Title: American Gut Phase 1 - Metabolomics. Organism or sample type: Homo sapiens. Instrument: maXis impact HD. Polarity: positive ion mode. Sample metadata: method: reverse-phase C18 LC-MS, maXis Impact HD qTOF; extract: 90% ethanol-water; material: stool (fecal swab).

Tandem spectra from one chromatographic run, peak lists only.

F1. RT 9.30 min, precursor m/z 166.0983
strong (>30%): 124.086 166.096
medium (5-30%): 125.083
weak (<5%): 84.048 85.055 148.088

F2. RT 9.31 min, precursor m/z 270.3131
strong (>30%): 270.317
medium (5-30%): 85.102
weak (<5%): 101.073 182.160 230.165

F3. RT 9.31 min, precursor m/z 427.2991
strong (>30%): 427.301
medium (5-30%): 90.976 182.116 190.903 192.113 195.205 205.128 259.889 425.382

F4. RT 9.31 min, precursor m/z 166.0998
strong (>30%): 124.087 166.097
medium (5-30%): 125.089
weak (<5%): 84.049 124.034

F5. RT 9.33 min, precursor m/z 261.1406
strong (>30%): 162.096 175.066 216.106 242.244 244.170 259.117

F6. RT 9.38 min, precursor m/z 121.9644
strong (>30%): 121.966
medium (5-30%): 95.056

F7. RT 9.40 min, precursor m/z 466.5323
strong (>30%): 466.535
weak (<5%): 89.060 90.977 101.077 123.079 126.021 144.141 149.130 185.188 218.846 221.114 233.085 239.163 242.278 261.174 276.240 329.707 344.111 352.120 367.199 372.877 405.142 407.050 410.304 458.363 464.366 464.525 464.943

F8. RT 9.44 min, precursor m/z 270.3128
strong (>30%): 270.315
medium (5-30%): 98.862 230.138
weak (<5%): 99.117 186.220 188.068 190.098 193.129 213.055 228.129 252.197 268.041 268.249

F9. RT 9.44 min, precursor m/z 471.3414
strong (>30%): 104.990 418.272 468.318 468.418 468.542 469.547
medium (5-30%): 132.985 155.964 184.891 231.210 238.256 258.286 284.824 300.119 300.735 306.885 311.244 345.218 349.237 428.366 429.288 433.231 468.468 469.311 469.341 469.409

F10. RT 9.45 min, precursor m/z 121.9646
strong (>30%): 121.966 122.067
medium (5-30%): 122.098

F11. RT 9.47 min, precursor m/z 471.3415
strong (>30%): 471.338
medium (5-30%): 104.991 468.542 469.545
weak (<5%): 150.134 162.905 171.139 233.846 284.821 302.962 305.134 311.184 314.703 342.760 349.807 412.320 447.017 453.342 467.533 468.262 469.093 469.314 469.353 469.407 469.703

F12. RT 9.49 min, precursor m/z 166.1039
strong (>30%): 124.086
medium (5-30%): 83.063 84.046 97.081 125.071 125.085 148.085
weak (<5%): 107.062 149.067 149.090

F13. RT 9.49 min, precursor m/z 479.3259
strong (>30%): 98.984 479.319
medium (5-30%): 116.995 168.097 213.139 227.203 253.114 303.950 311.134 331.844 392.998 397.166 398.217 431.356 435.356
weak (<5%): 241.179 260.299 267.170 272.965 283.177 309.130 403.746 410.754 437.360 448.291

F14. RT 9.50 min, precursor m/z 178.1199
strong (>30%): 178.122
medium (5-30%): 77.039 91.056 119.048 125.072 136.116 137.070

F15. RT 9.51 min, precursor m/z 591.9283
strong (>30%): 255.229 283.267 310.308 588.554 588.885 590.074 591.931
medium (5-30%): 113.133 117.090 155.091 173.116 227.199 237.112 254.060 301.701 306.278 329.229 330.389 363.803 384.712 427.228 479.377 588.403 588.474 589.367 589.420 589.561 590.370

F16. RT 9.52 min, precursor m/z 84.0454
strong (>30%): 84.045
medium (5-30%): 83.060
weak (<5%): 83.087

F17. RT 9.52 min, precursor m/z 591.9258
strong (>30%): 310.312 588.546 589.396 590.383
medium (5-30%): 87.981 161.019 171.119 217.108 222.862 227.206 271.207 283.262 286.278 311.303 315.209 323.225 393.295 413.395 489.213 495.356 511.510 533.308 558.331 588.891 589.359 589.893 590.345 591.926

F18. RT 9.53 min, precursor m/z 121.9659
strong (>30%): 121.965
medium (5-30%): 98.948

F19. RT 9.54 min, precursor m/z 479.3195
strong (>30%): 98.986 479.323
medium (5-30%): 124.938 152.015 162.049 163.911 170.026 176.041 179.145 226.951 228.233 276.022 277.210 284.287 311.008 311.132 337.370 346.735 353.076 425.218 435.353 476.345 477.278 477.313
weak (<5%): 227.216 312.170 377.188 461.285

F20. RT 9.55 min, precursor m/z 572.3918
strong (>30%): 572.390
medium (5-30%): 75.912 117.089 139.048 139.088 180.101 190.897 200.121 249.934 255.228 280.198 300.288 311.286 338.241 347.134 371.227 399.235 404.863 411.206 416.924 469.321 495.269 549.648 569.323 569.473 570.346 570.435 570.604

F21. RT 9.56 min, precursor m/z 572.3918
strong (>30%): 572.392
medium (5-30%): 81.032 140.068 224.129 526.945 527.349 527.404 570.417 570.454
weak (<5%): 87.045 98.984 137.103 177.114 190.023 227.199 228.209 239.999 257.168 284.260 289.209 292.234 358.974 521.474 569.267 569.312 570.330 570.695

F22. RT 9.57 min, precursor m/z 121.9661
strong (>30%): 121.966
medium (5-30%): 95.052

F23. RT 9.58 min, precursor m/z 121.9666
strong (>30%): 121.965
medium (5-30%): 79.054

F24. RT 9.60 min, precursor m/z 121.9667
strong (>30%): 121.965
medium (5-30%): 93.058

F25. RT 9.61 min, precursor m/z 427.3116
strong (>30%): 165.086 167.071 171.134 205.107 208.983 280.305 288.881 293.099 324.089 365.199 381.342 386.980 392.421 411.167 424.486 425.222 425.362

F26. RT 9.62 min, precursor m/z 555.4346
strong (>30%): 555.436
medium (5-30%): 101.071 124.083 133.088 157.122 176.074 190.903 227.043 233.178 255.228 298.302 311.009 317.161 331.134 371.101 440.984 485.356 487.360 517.270 552.347 552.643 553.231 553.314 553.347 553.832
weak (<5%): 458.302 511.379 552.445

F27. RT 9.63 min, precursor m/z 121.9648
strong (>30%): 121.965
weak (<5%): 83.062

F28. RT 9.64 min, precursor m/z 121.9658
strong (>30%): 121.966
medium (5-30%): 80.942

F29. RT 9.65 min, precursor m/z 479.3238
strong (>30%): 479.323
medium (5-30%): 98.984 311.132
weak (<5%): 111.116 121.099 133.082 142.944 148.040 201.008 214.260 225.045 268.176 270.313 271.229 283.173 334.970 343.024 352.789 375.994 410.923 419.178 419.245 431.343 435.367 465.337 477.175 477.324 477.353

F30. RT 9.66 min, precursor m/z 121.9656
strong (>30%): 121.966
medium (5-30%): 105.069

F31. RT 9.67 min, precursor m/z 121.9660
strong (>30%): 121.967
weak (<5%): 122.099

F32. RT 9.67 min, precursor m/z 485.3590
strong (>30%): 148.938 485.362
medium (5-30%): 104.991 147.121 148.046 158.967 191.060 201.182 255.232 309.165 310.297 314.154 314.925 314.968 316.223 317.199 318.950 319.227 352.176 352.811 417.223 443.054 465.343 482.554 483.310 483.365 483.414 483.763

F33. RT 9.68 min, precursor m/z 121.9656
strong (>30%): 121.966
medium (5-30%): 80.939 83.063

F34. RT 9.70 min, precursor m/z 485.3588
strong (>30%): 485.360
medium (5-30%): 103.076 104.992 118.969 148.943 150.027 158.987 317.154 329.152 404.988 412.334 449.042 482.270 482.997 483.355
weak (<5%): 119.009 150.927 190.030 206.112 275.869 283.181 357.165 395.896 480.956

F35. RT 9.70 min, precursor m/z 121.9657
strong (>30%): 121.965
medium (5-30%): 122.071 122.096

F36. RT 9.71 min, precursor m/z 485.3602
strong (>30%): 485.356
medium (5-30%): 104.991 352.817 483.334 483.377
weak (<5%): 107.057 148.927 156.926 158.970 163.148 170.029 170.054 195.010 256.260 259.085 283.181 305.150 309.225 348.257 404.969 412.285 444.982 465.378 466.376 482.204 482.349 482.562 483.299

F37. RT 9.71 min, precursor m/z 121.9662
strong (>30%): 121.966
medium (5-30%): 121.932
weak (<5%): 122.071 122.097

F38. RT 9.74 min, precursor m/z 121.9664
strong (>30%): 121.965
medium (5-30%): 98.951

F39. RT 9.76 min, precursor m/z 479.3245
strong (>30%): 479.322
medium (5-30%): 98.986 124.932 133.090 311.137 435.348
weak (<5%): 117.071 155.020 172.082 241.038 254.044 276.036 283.185 338.063 414.763 422.967 437.372 476.497

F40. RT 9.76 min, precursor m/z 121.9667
strong (>30%): 121.965
weak (<5%): 103.950 108.073

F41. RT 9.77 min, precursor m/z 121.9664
strong (>30%): 121.966
medium (5-30%): 98.947
weak (<5%): 103.959 105.953

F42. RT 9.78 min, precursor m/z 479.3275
strong (>30%): 479.326
medium (5-30%): 98.984
weak (<5%): 87.043 112.089 116.992 124.937 148.047 173.017 197.139 227.123 236.042 243.974 249.106 251.126 253.103 267.176 274.187 289.223 363.998 390.257 402.092 402.265 409.245 421.279 458.933 460.349 476.342 477.228

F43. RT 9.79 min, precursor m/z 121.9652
strong (>30%): 121.965
weak (<5%): 98.952 103.955

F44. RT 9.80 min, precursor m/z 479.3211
strong (>30%): 479.325
medium (5-30%): 98.984 124.936 228.960 285.146 435.364 461.209
weak (<5%): 87.046 107.969 116.993 119.080 142.949 157.124 202.928 222.973 226.216 239.144 245.103 268.242 285.280 311.137 312.976 357.186 389.899 398.991 410.974 460.287 469.753

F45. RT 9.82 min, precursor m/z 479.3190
strong (>30%): 479.323
medium (5-30%): 124.936 477.268
weak (<5%): 79.052 90.979 98.984 116.993 170.033 189.126 239.148 308.955 311.127 312.032 338.971 366.001 408.094 415.015 419.253 421.200 450.304 464.405 477.311

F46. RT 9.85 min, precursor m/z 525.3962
strong (>30%): 522.599
medium (5-30%): 140.069 147.062 161.061 170.090 186.992 188.970 190.901 198.861 234.026 265.905 276.333 288.149 297.174 338.959 340.232 440.982 460.998 483.032 484.987 486.970 492.533 506.525 522.209 522.527 523.266 523.303 523.621

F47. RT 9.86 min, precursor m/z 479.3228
strong (>30%): 479.324
medium (5-30%): 98.983 311.139
weak (<5%): 82.946 116.993 124.936 144.946 153.136 163.040 170.030 206.054 226.943 228.196 243.949 247.025 267.172 276.943 324.153 343.144 352.957 393.377 423.134 425.894 435.358 438.956 438.977 477.003 477.314

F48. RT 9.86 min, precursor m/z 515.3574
strong (>30%): 515.351
medium (5-30%): 90.976 140.973 166.088 190.900 243.093 256.263 299.107 411.276 427.142 465.002 471.304 513.326 513.380
weak (<5%): 115.070 158.964 270.894 276.847 280.122 307.266 348.925 355.200

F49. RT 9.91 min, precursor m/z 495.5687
strong (>30%): 495.569
medium (5-30%): 158.965 242.286
weak (<5%): 87.045 87.979 90.979 99.082 133.020 157.120 187.036 208.028 222.986 233.077 270.316 271.331 325.138 351.009 354.967 419.233 428.946 433.361 437.224 442.884 455.005 458.338 472.172 492.541 493.561

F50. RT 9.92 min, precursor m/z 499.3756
strong (>30%): 496.567 499.372
medium (5-30%): 80.951 133.024 162.057 226.952 289.860 311.182 442.232 457.342 458.355 497.238 497.347
weak (<5%): 87.045 194.089 203.122 206.049 254.250 261.173 284.816 306.022 415.249 475.199 481.029 496.328 496.437 497.531 497.578

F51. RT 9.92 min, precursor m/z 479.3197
strong (>30%): 479.323
medium (5-30%): 98.985 124.933 163.084
weak (<5%): 163.111 190.024 190.043 202.136 258.967 287.165 289.023 311.141 312.143 352.796 392.315 434.187 445.284 447.302 448.153 459.808 476.318 477.174 477.423
